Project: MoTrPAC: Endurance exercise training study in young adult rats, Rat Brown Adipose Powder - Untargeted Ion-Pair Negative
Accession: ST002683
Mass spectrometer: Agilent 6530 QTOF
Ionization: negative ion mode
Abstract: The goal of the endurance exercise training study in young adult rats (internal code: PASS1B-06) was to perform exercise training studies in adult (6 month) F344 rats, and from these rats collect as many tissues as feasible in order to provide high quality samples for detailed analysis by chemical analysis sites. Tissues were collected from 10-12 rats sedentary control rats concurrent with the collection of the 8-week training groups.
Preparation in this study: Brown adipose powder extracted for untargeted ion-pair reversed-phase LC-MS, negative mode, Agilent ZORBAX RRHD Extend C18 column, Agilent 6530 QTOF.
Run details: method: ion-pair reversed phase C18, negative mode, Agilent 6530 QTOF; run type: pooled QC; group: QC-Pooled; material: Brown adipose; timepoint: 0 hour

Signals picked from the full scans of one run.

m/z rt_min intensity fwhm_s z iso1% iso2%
331.072 7.52 2.8e3 5 - - -
493.961 7.52 2.4e3 12 - - -
313.990 7.54 1.1e4 10 1 13 -
408.985 7.54 7.2e3 10 - - -
393.018 7.54 6.8e3 9 - - -
236.948 7.54 5.1e3 9 - - -
350.111 7.54 4.5e3 6 - - -
502.997 7.54 4.4e3 6 - - -
328.938 7.54 4.2e3 7 - - -
579.000 7.54 3.8e3 6 - - -
254.966 7.54 3.5e3 10 - - -
368.929 7.54 3.3e3 11 - - -
417.977 7.54 3.1e3 10 - - -
466.183 7.54 3.1e3 11 - - -
382.945 7.54 3.1e3 12 - - -
395.993 7.54 3.0e3 10 - - -
565.990 7.54 2.7e3 7 - - -
552.062 7.54 2.6e3 7 - - -
242.966 7.54 2.6e3 12 - - -
211.002 7.54 2.6e3 8 - - -
600.968 7.54 2.4e3 8 - - -
489.039 7.54 2.3e3 8 - - -
566.976 7.54 2.3e3 21 - - -
709.128 7.55 9.8e3 6 - - -
415.000 7.55 7.3e3 9 - - -
332.998 7.55 6.5e3 9 - - -
490.987 7.55 6.5e3 12 - - -
355.042 7.55 4.0e3 5 - - -
430.970 7.55 3.5e3 7 - - -
318.974 7.55 3.0e3 23 - - -
200.956 7.55 2.2e3 21 - - -
512.971 7.55 2.1e3 11 - - -
276.942 7.57 5.8e3 26 - - -
429.120 7.57 2.4e3 6 - - -
654.992 7.57 2.4e3 11 - - -
330.954 7.57 2.3e3 11 - - -
302.988 7.57 2.3e3 15 - - -
538.996 7.59 3.4e3 25 - - -
743.108 7.59 3.3e3 9 - - -
343.032 7.59 2.7e3 32 - - -
882.159 7.59 2.3e3 6 - - -
499.983 7.60 2.5e3 22 - - -
454.174 7.62 3.7e3 18 1 31 -
382.014 7.62 3.0e3 36 - - -
185.043 7.62 2.2e3 19 - - -
387.026 7.64 8.4e3 14 - - -
440.966 7.64 5.6e3 16 - - -
556.972 7.64 3.5e3 29 1 33 -
215.922 7.64 2.4e3 35 - - -
467.002 7.64 2.2e3 6 - - -
132.925 7.65 9.4e3 29 - - -
282.959 7.65 4.0e3 23 - - -
176.989 7.65 3.5e3 31 - - -
562.988 7.65 2.9e3 23 - - -
511.019 7.65 2.9e3 25 - - -
424.001 7.65 2.7e3 16 - - -
383.985 7.67 3.3e3 21 - - -
318.976 7.67 2.8e3 16 - - -
429.014 7.67 2.5e3 8 - - -
368.153 7.67 2.4e3 27 - - -
284.046 7.67 2.4e3 10 - - -
464.988 7.67 2.2e3 8 - - -
296.185 7.68 5.6e3 22 - - -
372.171 7.68 4.9e3 22 - - -
100.934 7.68 4.1e3 31 - - -
347.012 7.68 3.9e3 28 - - -
720.108 7.68 3.2e3 18 - - -
472.146 7.68 2.3e3 19 - - -
628.993 7.68 2.3e3 14 - - -
305.025 7.70 1.0e4 27 - - -
505.001 7.70 9.9e3 31 - - -
306.049 7.70 7.2e3 7 - - -
115.921 7.70 4.8e3 13 - - -
587.004 7.70 4.7e3 17 - - -
390.144 7.70 4.3e3 24 - - -
343.969 7.70 3.3e3 17 - - -
131.946 7.70 3.2e3 27 - - -
545.015 7.70 2.9e3 27 - - -
378.188 7.70 2.7e3 21 - - -
465.988 7.70 2.6e3 21 - - -
390.001 7.70 2.6e3 16 - - -
446.965 7.70 2.5e3 9 - - -
622.974 7.70 2.4e3 16 - - -
300.010 7.70 2.3e3 13 - - -
340.996 7.72 1.0e4 28 1 17 -
398.982 7.72 8.8e3 29 - - -
366.027 7.72 6.9e3 15 - - -
372.048 7.72 6.4e3 14 - - -
580.986 7.72 4.4e3 28 - - -
425.974 7.72 3.9e3 19 - - -
469.030 7.72 3.9e3 27 - - -
731.109 7.72 3.7e3 5 1 46 -
489.023 7.72 3.3e3 4 - - -
299.159 7.72 3.0e3 19 - - -
394.028 7.72 2.6e3 13 - - -
518.956 7.72 2.6e3 8 - - -
702.097 7.72 2.5e3 5 - - -
822.136 7.72 2.3e3 6 - - -
485.970 7.72 2.2e3 16 - - -
480.985 7.73 7.8e3 13 - - -
143.992 7.73 7.4e3 36 - - -
407.019 7.73 5.3e3 7 - - -
358.951 7.73 4.3e3 10 - - -
482.997 7.73 3.8e3 14 - - -
223.020 7.73 3.8e3 16 - - -
388.011 7.73 3.7e3 8 - - -
334.978 7.73 2.9e3 34 - - -
540.972 7.73 2.6e3 14 - - -
604.973 7.73 2.6e3 31 - - -
511.227 7.73 2.5e3 5 - - -
357.085 7.73 2.4e3 6 - - -
491.997 7.73 2.2e3 8 - - -
335.103 7.75 6.1e3 6 - - -
438.991 7.75 5.5e3 13 - - -
965.998 7.75 5.3e3 4 - - -
409.992 7.75 4.6e3 7 - - -
218.008 7.75 2.8e3 36 - - -
119.036 7.75 2.8e3 11 - - -
341.022 7.77 7.6e3 16 - - -
344.000 7.77 7.1e3 10 - - -
363.007 7.77 4.7e3 12 - - -
445.009 7.77 3.9e3 12 - - -
301.982 7.77 3.5e3 37 - - -
417.009 7.77 2.7e3 5 - - -
519.051 7.77 2.3e3 5 - - -
319.023 7.78 4.2e3 6 - - -
356.994 7.78 2.7e3 13 - - -
222.953 7.82 3.4e3 7 - - -
82.955 7.85 3.4e3 3 - - -
509.017 7.87 3.7e3 8 - - -
188.019 7.87 2.9e3 6 - - -
583.058 7.88 9.8e3 7 1 25 -
471.039 7.88 5.0e3 5 - - -
553.047 7.88 4.7e3 6 1 20 -
103.041 7.88 4.4e3 5 - - -
839.002 7.88 4.3e3 7 - - -
696.083 7.88 3.3e3 7 - - -
528.019 7.88 3.2e3 5 - - -
442.985 7.88 3.0e3 7 - - -
524.983 7.88 2.9e3 11 - - -
221.956 7.88 2.8e3 6 - - -
527.961 7.88 2.6e3 9 - - -
929.076 7.88 2.5e3 6 - - -
547.026 7.88 2.5e3 4 - - -
443.942 7.88 2.3e3 9 - - -
605.041 7.88 2.3e3 8 - - -
746.987 7.88 2.3e3 6 - - -
495.042 7.88 2.2e3 7 - - -
264.005 7.88 2.2e3 8 - - -
386.024 7.90 1.1e4 7 - - -
423.970 7.90 9.9e3 7 - - -
1009.049 7.90 8.4e3 6 1 42 -
748.007 7.90 7.0e3 7 1 33 11
503.000 7.90 7.0e3 8 1 18 -
762.118 7.90 6.6e3 7 1 33 -
280.023 7.90 6.5e3 5 - - -
438.970 7.90 6.5e3 6 1 20 -
78.960 7.90 6.5e3 6 - - -
691.031 7.90 6.3e3 6 - - -
96.970 7.90 5.1e3 7 - - -
481.018 7.90 4.3e3 6 - - -
211.002 7.90 4.0e3 5 - - -
1031.032 7.90 4.0e3 6 1 45 22
685.017 7.90 3.9e3 7 1 33 -
1094.022 7.90 3.8e3 7 1 52 -
690.062 7.90 3.5e3 8 - - -
769.989 7.90 3.5e3 6 - - -
1086.155 7.90 3.4e3 5 1 47 -
767.022 7.90 3.2e3 7 - - -
388.083 7.90 3.2e3 5 - - -
842.058 7.90 3.1e3 4 - - -
661.081 7.90 2.9e3 6 - - -
504.940 7.90 2.9e3 7 - - -
768.972 7.90 2.8e3 6 - - -
789.004 7.90 2.7e3 7 1 36 -
1116.008 7.90 2.7e3 6 1 43 -
520.972 7.90 2.7e3 7 - - -
507.932 7.90 2.4e3 7 - - -
1012.058 7.90 2.3e3 5 - - -
1113.038 7.90 2.2e3 6 - - -
427.014 7.92 1.1e4 8 - - -
486.968 7.92 8.0e3 7 - - -
302.005 7.92 5.0e3 7 - - -
441.946 7.92 4.8e3 6 - - -
1100.042 7.92 4.4e3 7 1 43 -
832.986 7.92 3.7e3 7 - - -
483.993 7.92 3.3e3 7 - - -
745.032 7.92 3.2e3 6 - - -
424.967 7.92 2.7e3 7 - - -
526.924 7.92 2.5e3 6 - - -
492.984 7.93 9.0e3 10 - - -
505.976 7.93 3.3e3 7 - - -
508.951 7.95 2.9e3 8 - - -
297.077 7.95 2.3e3 4 - - -
161.914 7.95 2.3e3 5 - - -
1056.041 8.00 3.7e3 5 1 65 -
1020.057 8.00 2.5e3 6 - - -
516.958 8.00 2.5e3 6 - - -
1065.041 8.02 1.0e4 6 1 43 17
1034.061 8.02 6.0e3 5 1 37 -
